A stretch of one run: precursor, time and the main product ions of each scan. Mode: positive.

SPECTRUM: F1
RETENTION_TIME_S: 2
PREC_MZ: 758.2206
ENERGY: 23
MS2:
95.8910 = 0.059
149.0450 = 0.093
221.0849 = 0.188
225.0433 = 0.071
228.9625 = 0.120
239.0948 = 0.162
245.9703 = 0.058
281.0503 = 0.459
295.1034 = 0.087
299.0615 = 1.000
300.7564 = 0.063
341.0189 = 0.158
355.0692 = 0.510
359.0283 = 0.323
369.1223 = 0.075
415.0365 = 0.407
427.4072 = 0.064
429.0887 = 0.542
503.1074 = 0.487
513.6832 = 0.061
727.7423 = 0.060
758.2189 = 0.072
$$$$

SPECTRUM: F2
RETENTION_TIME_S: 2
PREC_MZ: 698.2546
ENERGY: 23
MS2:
88.9781 = 0.770
111.8406 = 0.754
157.0166 = 0.759
158.1521 = 0.858
174.9272 = 0.807
216.1996 = 0.813
274.2613 = 0.780
325.0147 = 0.950
369.1242 = 1.000
424.1146 = 0.790
474.0177 = 0.891
476.0403 = 0.914
633.7882 = 0.889
$$$$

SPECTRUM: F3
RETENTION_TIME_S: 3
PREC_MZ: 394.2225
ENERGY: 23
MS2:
77.9656 = 0.619
143.8562 = 0.755
228.9658 = 1.000
253.8086 = 0.575
316.0590 = 0.573
$$$$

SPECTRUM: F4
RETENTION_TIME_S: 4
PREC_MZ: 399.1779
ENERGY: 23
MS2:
74.9898 = 0.021
176.0708 = 0.019
213.0616 = 0.025
221.2342 = 0.020
222.9736 = 0.020
240.8728 = 0.021
241.1131 = 0.020
267.8272 = 0.019
335.8875 = 0.022
399.1776 = 1.000
$$$$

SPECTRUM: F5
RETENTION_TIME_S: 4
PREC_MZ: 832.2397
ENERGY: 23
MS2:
141.9718 = 0.075
149.0453 = 0.087
176.8526 = 0.070
221.0851 = 0.130
228.9688 = 0.115
239.0947 = 0.110
275.2343 = 0.084
281.0513 = 0.114
299.0626 = 0.185
355.0700 = 1.000
415.0362 = 0.116
$$$$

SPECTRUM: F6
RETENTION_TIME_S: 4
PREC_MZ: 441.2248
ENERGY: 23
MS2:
124.8579 = 0.033
126.0702 = 0.041
127.8688 = 0.041
252.9688 = 0.044
291.7220 = 0.039
441.2240 = 1.000
$$$$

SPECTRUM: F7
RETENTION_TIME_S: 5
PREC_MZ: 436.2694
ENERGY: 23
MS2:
68.0112 = 0.150
86.9293 = 0.131
139.9673 = 0.133
203.0849 = 1.000
228.9693 = 0.258
311.8814 = 0.127
409.8857 = 0.124
$$$$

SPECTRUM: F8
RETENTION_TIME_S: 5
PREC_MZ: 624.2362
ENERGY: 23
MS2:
68.9661 = 0.825
88.9781 = 1.000
328.2876 = 0.847
506.4355 = 0.871
$$$$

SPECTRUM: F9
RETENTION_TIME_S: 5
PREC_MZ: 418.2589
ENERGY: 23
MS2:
59.5745 = 0.910
65.5738 = 1.000
68.6836 = 0.732
70.0282 = 0.782
108.2778 = 0.774
116.7550 = 0.753
146.3302 = 0.754
183.6419 = 0.686
211.4139 = 0.724
299.0164 = 0.880
$$$$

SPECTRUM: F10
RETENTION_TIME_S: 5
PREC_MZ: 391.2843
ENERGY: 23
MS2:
91.9706 = 0.483
113.1177 = 0.462
135.1168 = 0.550
138.1366 = 0.550
146.1537 = 0.495
228.9593 = 1.000
228.9719 = 0.724
313.6681 = 0.471
$$$$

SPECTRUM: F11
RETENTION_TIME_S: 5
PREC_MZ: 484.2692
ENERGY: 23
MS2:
71.0555 = 0.337
116.8679 = 0.355
170.0106 = 0.293
220.0172 = 0.307
228.9657 = 0.347
406.8483 = 0.312
484.2759 = 1.000
$$$$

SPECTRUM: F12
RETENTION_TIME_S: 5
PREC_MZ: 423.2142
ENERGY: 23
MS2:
94.9957 = 0.048
138.0877 = 0.042
174.1586 = 0.046
228.9618 = 0.099
294.1415 = 0.042
423.2131 = 1.000
$$$$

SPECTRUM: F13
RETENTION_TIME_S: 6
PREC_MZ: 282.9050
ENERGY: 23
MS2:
50.1300 = 1.000
50.8117 = 0.937
90.1942 = 0.932
132.7740 = 0.940
222.2953 = 0.948
228.9659 = 0.962
$$$$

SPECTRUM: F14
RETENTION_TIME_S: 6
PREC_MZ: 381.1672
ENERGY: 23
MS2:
66.8827 = 0.059
160.0959 = 0.058
183.2089 = 0.069
214.2580 = 0.067
228.9688 = 0.110
245.1362 = 0.065
381.1668 = 1.000
$$$$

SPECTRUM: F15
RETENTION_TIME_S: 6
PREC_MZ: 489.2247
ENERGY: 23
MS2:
64.0747 = 0.042
101.1391 = 0.051
114.9016 = 0.045
121.9529 = 0.047
140.1384 = 0.044
187.9559 = 0.046
202.0659 = 0.102
228.9628 = 0.097
410.9378 = 0.043
418.9955 = 0.048
446.8625 = 0.041
489.2249 = 1.000
$$$$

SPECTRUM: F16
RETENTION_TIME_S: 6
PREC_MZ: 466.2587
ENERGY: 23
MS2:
81.9191 = 0.522
156.1750 = 0.537
202.0893 = 1.000
228.9683 = 0.495
300.7855 = 0.585
418.1331 = 0.538
$$$$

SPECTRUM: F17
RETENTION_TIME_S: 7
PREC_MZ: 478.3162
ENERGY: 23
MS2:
87.9813 = 0.888
91.0755 = 1.000
148.9066 = 0.773
254.0626 = 0.883
323.6826 = 0.853
366.6942 = 0.797
439.9387 = 0.812
$$$$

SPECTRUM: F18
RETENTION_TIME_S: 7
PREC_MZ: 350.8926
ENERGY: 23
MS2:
58.0741 = 0.449
90.9768 = 0.796
113.9990 = 0.460
171.9079 = 0.631
202.0894 = 1.000
228.9699 = 0.463
338.0197 = 0.420
$$$$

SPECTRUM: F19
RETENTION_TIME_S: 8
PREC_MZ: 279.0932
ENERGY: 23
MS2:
86.9054 = 0.084
91.0060 = 0.071
93.0286 = 0.063
202.0893 = 0.140
204.0317 = 0.075
257.1085 = 0.075
279.0932 = 1.000
$$$$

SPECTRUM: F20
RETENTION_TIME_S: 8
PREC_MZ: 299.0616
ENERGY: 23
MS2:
52.0099 = 0.485
225.1269 = 1.000
229.9182 = 0.536
299.0622 = 0.792
$$$$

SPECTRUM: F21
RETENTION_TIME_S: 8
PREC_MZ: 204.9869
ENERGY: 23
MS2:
88.9783 = 0.124
91.0306 = 0.092
105.0930 = 0.094
134.9016 = 0.084
146.0201 = 0.089
204.9872 = 1.000
$$$$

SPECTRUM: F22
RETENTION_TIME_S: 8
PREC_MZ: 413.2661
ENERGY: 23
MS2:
75.0131 = 0.160
94.9115 = 0.164
98.0009 = 0.193
202.0893 = 0.287
202.1863 = 0.146
228.9682 = 0.176
307.2342 = 0.182
413.2661 = 1.000
$$$$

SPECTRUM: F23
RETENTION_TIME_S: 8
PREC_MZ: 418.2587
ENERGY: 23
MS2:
71.9429 = 1.000
81.9792 = 0.866
89.0524 = 0.758
348.3527 = 0.811
388.4777 = 0.777
401.1118 = 0.869
$$$$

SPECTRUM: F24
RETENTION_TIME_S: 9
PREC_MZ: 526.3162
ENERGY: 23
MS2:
78.0955 = 0.907
78.0984 = 1.000
142.1873 = 0.843
228.9635 = 0.935
284.2414 = 0.900
287.3558 = 0.927
$$$$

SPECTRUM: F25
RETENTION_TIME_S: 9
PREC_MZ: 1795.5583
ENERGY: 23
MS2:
155.5838 = 0.877
219.6525 = 0.787
228.9606 = 1.000
228.9720 = 0.948
270.1847 = 0.832
275.5653 = 0.980
326.7257 = 0.795
339.1939 = 0.788
437.7986 = 0.738
649.5235 = 0.846
961.0277 = 0.806
1003.8715 = 0.854
1086.8434 = 0.867
$$$$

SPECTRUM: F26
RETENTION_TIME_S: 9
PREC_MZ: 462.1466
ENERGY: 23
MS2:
53.8111 = 0.500
66.1087 = 0.567
77.3464 = 0.493
94.7477 = 0.511
107.7379 = 0.506
112.0419 = 0.546
125.4860 = 0.496
157.2542 = 0.487
202.0893 = 1.000
338.3945 = 0.558
$$$$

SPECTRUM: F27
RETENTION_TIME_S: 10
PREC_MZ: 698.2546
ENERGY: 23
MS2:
80.9480 = 0.792
91.8929 = 0.559
142.8625 = 0.612
158.9906 = 0.625
202.0659 = 1.000
306.2612 = 0.577
376.3098 = 0.559
389.2918 = 0.642
434.3633 = 0.595
550.6217 = 0.538
$$$$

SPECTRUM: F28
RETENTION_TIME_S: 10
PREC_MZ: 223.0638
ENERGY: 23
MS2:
92.8943 = 0.132
157.9875 = 0.126
202.0894 = 0.209
223.0635 = 1.000
$$$$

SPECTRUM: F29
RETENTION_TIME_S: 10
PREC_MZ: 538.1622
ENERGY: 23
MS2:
64.9183 = 0.266
105.0470 = 0.301
199.8919 = 0.318
205.2071 = 0.290
215.1405 = 0.292
228.9634 = 1.000
423.1111 = 0.310
496.2645 = 0.326
$$$$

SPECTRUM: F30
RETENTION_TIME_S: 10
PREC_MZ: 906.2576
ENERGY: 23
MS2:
156.0013 = 0.569
174.8627 = 0.718
185.1692 = 0.533
228.9688 = 0.590
355.0704 = 1.000
429.0857 = 0.636
552.8218 = 0.647
624.2282 = 0.908
$$$$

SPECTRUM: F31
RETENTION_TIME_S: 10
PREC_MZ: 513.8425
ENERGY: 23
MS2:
268.1986 = 0.882
275.9693 = 1.000
373.1019 = 0.948
409.2200 = 0.971
484.4861 = 0.890
$$$$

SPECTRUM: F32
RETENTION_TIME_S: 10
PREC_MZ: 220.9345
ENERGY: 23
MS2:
90.9766 = 1.000
165.0550 = 0.223
189.1613 = 0.244
$$$$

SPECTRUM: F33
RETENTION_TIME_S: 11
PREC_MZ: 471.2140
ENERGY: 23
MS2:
108.7400 = 0.128
134.1578 = 0.135
192.3053 = 0.130
471.2136 = 1.000
$$$$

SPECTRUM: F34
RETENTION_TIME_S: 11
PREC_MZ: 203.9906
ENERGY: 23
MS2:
66.9035 = 0.122
71.1032 = 0.119
140.9024 = 0.098
153.9914 = 0.107
201.7867 = 0.113
203.9906 = 1.000
$$$$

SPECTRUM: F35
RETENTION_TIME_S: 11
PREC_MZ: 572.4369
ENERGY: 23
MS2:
81.8693 = 0.556
99.0788 = 0.568
108.9724 = 0.556
202.0892 = 1.000
228.9683 = 0.704
269.8639 = 0.679
275.0647 = 0.538
371.6844 = 0.549
$$$$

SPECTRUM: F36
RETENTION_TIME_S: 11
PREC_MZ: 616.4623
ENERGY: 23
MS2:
81.5535 = 0.653
202.0893 = 1.000
205.1864 = 0.679
351.1698 = 0.686
436.5478 = 0.658
$$$$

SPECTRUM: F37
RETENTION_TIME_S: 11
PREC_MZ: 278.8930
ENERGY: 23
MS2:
72.0236 = 0.525
117.9080 = 0.489
202.0894 = 1.000
$$$$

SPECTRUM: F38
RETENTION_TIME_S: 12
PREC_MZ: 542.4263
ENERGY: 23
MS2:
88.9783 = 0.503
164.8330 = 0.431
185.9800 = 0.488
186.9328 = 0.517
202.0894 = 0.903
222.1243 = 0.508
228.9684 = 1.000
290.0953 = 0.478
340.1891 = 0.429
$$$$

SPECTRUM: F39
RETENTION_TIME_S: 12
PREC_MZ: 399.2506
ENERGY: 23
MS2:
109.8692 = 0.166
163.9767 = 0.181
174.2110 = 0.176
203.0856 = 1.000
291.3582 = 0.160
347.7908 = 0.171
395.1226 = 0.164
$$$$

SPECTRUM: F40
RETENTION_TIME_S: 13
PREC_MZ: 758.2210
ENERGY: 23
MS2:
149.0451 = 0.096
167.0560 = 0.090
202.0891 = 0.095
221.0843 = 0.146
225.0441 = 0.120
228.9600 = 0.113
239.0954 = 0.216
281.0513 = 0.347
295.1031 = 0.065
299.0616 = 1.000
341.0189 = 0.106
355.0695 = 0.337
359.0285 = 0.277
415.0359 = 0.330
429.0884 = 0.568
455.1202 = 0.059
475.0025 = 0.077
503.1074 = 0.519
544.9062 = 0.070
621.9608 = 0.070
637.7706 = 0.059
758.2189 = 0.089
$$$$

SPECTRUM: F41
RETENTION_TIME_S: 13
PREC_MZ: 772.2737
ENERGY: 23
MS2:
80.9478 = 0.882
119.0152 = 1.000
228.9655 = 0.889
380.8926 = 0.913
544.3162 = 0.837
553.6525 = 0.854
$$$$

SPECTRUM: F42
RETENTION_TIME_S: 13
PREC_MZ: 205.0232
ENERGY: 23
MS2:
84.0734 = 0.084
88.9782 = 0.165
179.8239 = 0.076
181.1810 = 0.080
202.0894 = 0.153
205.0233 = 1.000
$$$$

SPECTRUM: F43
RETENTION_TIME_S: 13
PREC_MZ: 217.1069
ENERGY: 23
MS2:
116.0719 = 0.461
155.0702 = 0.676
202.0894 = 0.893
213.1990 = 0.438
217.1086 = 1.000
$$$$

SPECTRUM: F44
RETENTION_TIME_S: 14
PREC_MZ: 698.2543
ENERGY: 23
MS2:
75.0564 = 0.141
88.9782 = 0.174
95.8819 = 0.125
96.0633 = 0.131
202.0778 = 1.000
203.0828 = 0.188
208.9882 = 0.133
237.8381 = 0.134
246.0893 = 0.147
346.8713 = 0.133
368.2230 = 0.155
453.0109 = 0.133
457.3674 = 0.162
473.6603 = 0.125
518.4218 = 0.122
535.6255 = 0.137
$$$$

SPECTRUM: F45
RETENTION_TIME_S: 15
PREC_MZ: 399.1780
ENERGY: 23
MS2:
56.0786 = 0.017
145.8878 = 0.020
202.0776 = 0.137
217.1702 = 0.020
399.1779 = 1.000
$$$$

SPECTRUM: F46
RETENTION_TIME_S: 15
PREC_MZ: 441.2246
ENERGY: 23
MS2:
103.9377 = 0.030
139.1736 = 0.031
202.0782 = 0.221
203.0847 = 0.039
228.9654 = 0.055
326.0174 = 0.032
441.2247 = 1.000
$$$$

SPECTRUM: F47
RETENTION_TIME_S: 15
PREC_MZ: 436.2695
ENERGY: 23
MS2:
119.8375 = 0.198
196.2355 = 0.184
202.0780 = 1.000
203.0825 = 0.224
228.9692 = 0.415
268.9892 = 0.161
270.0201 = 0.173
384.6862 = 0.163
$$$$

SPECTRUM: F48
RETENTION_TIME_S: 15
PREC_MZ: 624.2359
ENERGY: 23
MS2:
133.1463 = 0.254
202.0782 = 1.000
203.0702 = 0.243
203.0837 = 0.357
228.9689 = 0.858
299.8047 = 0.226
307.7778 = 0.270
337.7621 = 0.232
587.5961 = 0.247
$$$$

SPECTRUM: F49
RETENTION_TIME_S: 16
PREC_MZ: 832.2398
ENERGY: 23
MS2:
119.9030 = 0.066
144.9372 = 0.072
158.1345 = 0.067
202.0780 = 0.421
221.0849 = 0.154
228.9699 = 0.084
239.0946 = 0.096
241.8942 = 0.068
281.0519 = 0.158
299.0623 = 0.209
326.2624 = 0.072
355.0703 = 1.000
415.0366 = 0.141
429.0887 = 0.133
452.9618 = 0.073
631.2471 = 0.062
$$$$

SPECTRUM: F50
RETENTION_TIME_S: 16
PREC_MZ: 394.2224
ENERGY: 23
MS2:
70.0759 = 0.132
121.9053 = 0.136
202.0777 = 1.000
203.0844 = 0.192
$$$$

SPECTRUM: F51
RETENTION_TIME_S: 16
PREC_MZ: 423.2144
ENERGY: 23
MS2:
77.9503 = 0.053
89.0251 = 0.052
100.9273 = 0.060
126.0347 = 0.059
202.0776 = 0.344
228.9641 = 0.108
252.8436 = 0.060
311.7487 = 0.057
423.2140 = 1.000
$$$$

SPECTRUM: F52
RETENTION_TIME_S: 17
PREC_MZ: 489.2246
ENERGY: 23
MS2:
54.0825 = 0.052
64.9771 = 0.054
78.0339 = 0.050
88.9779 = 0.058
115.9805 = 0.048
118.9761 = 0.049
169.8052 = 0.055
217.0862 = 0.055
228.9626 = 0.065
333.3992 = 0.053
418.9957 = 0.072
489.2248 = 1.000
$$$$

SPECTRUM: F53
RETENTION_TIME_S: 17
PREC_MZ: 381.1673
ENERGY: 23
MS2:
75.9509 = 0.059
84.0356 = 0.059
335.9763 = 0.060
381.1673 = 1.000
$$$$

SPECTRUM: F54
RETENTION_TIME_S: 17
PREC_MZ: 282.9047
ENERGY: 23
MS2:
74.9846 = 0.572
82.0160 = 0.624
137.0221 = 0.611
212.2392 = 0.660
228.9672 = 1.000
$$$$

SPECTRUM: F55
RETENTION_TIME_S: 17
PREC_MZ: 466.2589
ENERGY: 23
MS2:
143.0033 = 0.500
202.0894 = 1.000
336.7835 = 0.509
372.8585 = 0.574
$$$$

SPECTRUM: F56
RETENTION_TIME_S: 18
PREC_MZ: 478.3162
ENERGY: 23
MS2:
133.9304 = 0.795
181.0417 = 0.811
199.7757 = 1.000
201.0064 = 0.833
248.0067 = 0.723
259.1246 = 0.752
$$$$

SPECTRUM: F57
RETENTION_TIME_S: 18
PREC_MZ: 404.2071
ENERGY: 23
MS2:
81.0109 = 0.463
83.0744 = 0.503
94.0998 = 0.530
202.0893 = 1.000
212.0725 = 0.492
$$$$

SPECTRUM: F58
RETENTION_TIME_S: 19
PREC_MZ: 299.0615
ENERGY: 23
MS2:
51.0457 = 0.572
81.0940 = 0.529
103.0292 = 0.514
120.0938 = 0.513
205.8953 = 0.618
225.1276 = 1.000
228.9664 = 0.712
233.2217 = 0.620
299.0637 = 0.625
$$$$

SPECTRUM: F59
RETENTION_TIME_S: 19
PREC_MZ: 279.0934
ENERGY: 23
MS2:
50.0997 = 0.057
85.5974 = 0.057
101.5470 = 0.059
102.6666 = 0.070
120.2672 = 0.055
127.4725 = 0.054
185.4192 = 0.061
190.1242 = 0.069
196.1033 = 0.060
279.0933 = 1.000
$$$$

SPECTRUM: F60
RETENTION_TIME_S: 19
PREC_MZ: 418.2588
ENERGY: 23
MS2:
59.9860 = 0.709
99.8773 = 0.786
130.9283 = 0.778
154.1833 = 0.826
184.9511 = 0.761
195.9286 = 0.752
228.9693 = 1.000
235.8092 = 0.746
297.8923 = 0.720
$$$$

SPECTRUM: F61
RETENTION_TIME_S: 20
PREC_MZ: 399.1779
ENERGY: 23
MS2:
88.9780 = 0.544
202.0659 = 0.964
228.9659 = 1.000
269.1305 = 0.557
370.9204 = 0.448
$$$$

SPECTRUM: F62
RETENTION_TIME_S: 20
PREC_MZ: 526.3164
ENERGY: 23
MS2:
58.3936 = 1.000
87.5298 = 0.798
137.0221 = 0.864
138.6444 = 0.861
185.8120 = 0.910
228.9635 = 0.940
259.4482 = 0.928
$$$$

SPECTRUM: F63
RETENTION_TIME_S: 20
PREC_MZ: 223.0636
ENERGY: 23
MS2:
73.9115 = 0.123
202.0893 = 0.256
223.0640 = 1.000
$$$$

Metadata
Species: Homo sapiens
Acquired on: Thermo Orbitrap Exploris 240
Preparation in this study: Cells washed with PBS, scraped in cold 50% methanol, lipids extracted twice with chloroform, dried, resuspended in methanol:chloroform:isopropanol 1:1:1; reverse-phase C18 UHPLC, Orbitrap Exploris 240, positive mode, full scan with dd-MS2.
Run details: strain: HFF-hTERT fibroblasts; treatment: mock infection; material: cultured fibroblast cells; time: 72 hours post infection; sample source: Primary human fibroblast cells (HFF)
Dataset: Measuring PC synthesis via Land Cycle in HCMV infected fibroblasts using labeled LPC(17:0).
